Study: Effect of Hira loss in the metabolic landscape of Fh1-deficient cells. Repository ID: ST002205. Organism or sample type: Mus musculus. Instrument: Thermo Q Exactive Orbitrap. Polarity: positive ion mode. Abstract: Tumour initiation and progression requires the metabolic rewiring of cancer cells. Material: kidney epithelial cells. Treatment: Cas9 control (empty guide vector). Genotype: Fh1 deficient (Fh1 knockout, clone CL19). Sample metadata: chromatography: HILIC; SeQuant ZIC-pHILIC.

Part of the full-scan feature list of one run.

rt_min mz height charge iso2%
4.15 120.102 3.3e5 - -
4.15 101.060 2.6e5 - -
4.15 117.091 2.6e5 - -
4.15 170.081 2.6e5 - -
4.15 146.027 2.0e5 - -
4.16 130.086 1.3e6 - -
4.16 216.098 1.2e6 - -
4.16 217.118 1.0e6 - -
4.16 74.060 5.3e5 - -
4.16 100.076 4.9e5 - -
4.16 118.077 4.3e5 - -
4.16 98.984 4.1e5 - -
4.16 212.112 4.0e5 - -
4.16 99.055 4.0e5 - -
4.16 98.984 4.0e5 - -
4.16 405.199 3.9e5 - -
4.16 89.071 3.5e5 - -
4.16 235.154 2.7e5 - -
4.16 374.063 2.6e5 - -
4.16 220.182 2.6e5 - -
4.16 372.065 2.5e5 - -
4.16 118.052 2.4e5 - -
4.16 271.165 2.3e5 - -
4.16 81.017 2.3e5 - -
4.16 111.092 2.1e5 - -
4.16 148.060 2.1e5 - -
4.16 186.112 2.0e5 - -
4.16 130.159 2.0e5 - -
4.16 206.140 1.9e5 - -
4.16 168.123 1.9e5 - -
4.16 87.044 1.9e5 - -
4.18 323.174 3.0e5 - -
4.18 168.113 2.8e5 - -
4.18 284.197 2.2e5 - -
4.20 212.109 8.0e5 - -
4.20 118.101 4.4e5 - -
4.20 118.071 4.0e5 - -
4.20 237.169 2.9e5 - -
4.20 338.160 2.5e5 - -
4.20 183.101 2.4e5 - -
4.20 212.130 1.9e5 - -
4.22 213.112 2.5e5 - -
4.24 127.073 2.1e6 - -
4.24 190.957 4.9e5 - -
4.24 288.191 3.9e5 - -
4.24 419.184 2.3e5 - -
4.26 119.083 1.7e6 - -
4.26 458.102 9.1e5 1 103
4.26 212.079 5.3e5 - -
4.26 280.121 4.9e5 - -
4.26 371.236 3.7e5 - -
4.26 522.378 2.8e5 - -
4.26 759.571 2.7e5 - -
4.28 235.165 1.3e6 - -
4.28 505.221 5.5e5 - -
4.30 438.178 4.9e5 - -
4.30 421.199 4.1e5 - -
4.30 787.602 2.8e5 - -
4.30 381.177 2.3e5 - -
4.32 132.097 2.1e6 - -
4.32 118.093 7.8e5 - -
4.32 176.139 7.0e5 - -
4.32 132.110 5.7e5 - -
4.32 444.270 5.4e5 1 -
4.32 320.181 4.8e5 - -
4.32 80.049 3.9e5 - -
4.32 304.299 2.6e5 - -
4.34 132.097 2.3e6 - -
4.34 132.106 2.0e6 - -
4.34 371.217 7.9e5 1 -
4.34 151.061 5.3e5 - -
4.34 82.065 2.6e5 - -
4.36 370.233 1.4e6 - -
4.36 422.184 7.3e5 - -
4.36 211.069 5.9e5 - -
4.36 172.060 5.0e5 - -
4.36 174.132 4.1e5 - -
4.36 193.095 4.0e5 - -
4.36 115.075 3.9e5 - -
4.36 402.211 3.3e5 - -
4.36 87.093 3.2e5 - -
4.36 484.253 2.9e5 - -
4.36 261.242 2.5e5 - -
4.36 359.217 2.4e5 - -
4.36 358.186 2.4e5 - -
4.38 88.076 1.6e6 - -
4.38 344.193 4.3e5 - -
4.38 462.096 3.5e5 - -
4.38 132.113 2.4e5 - -
4.38 224.128 2.2e5 - -
4.40 86.093 3.0e5 - -
4.40 407.206 2.7e5 - -
4.42 243.133 2.1e5 - -
4.44 164.092 5.7e5 - -
4.44 174.185 3.2e5 - -
4.44 366.210 2.2e5 - -
4.44 148.060 2.2e5 - -
4.45 98.984 5.1e5 - -
4.45 298.096 4.0e5 - -
4.45 339.620 3.7e5 - -
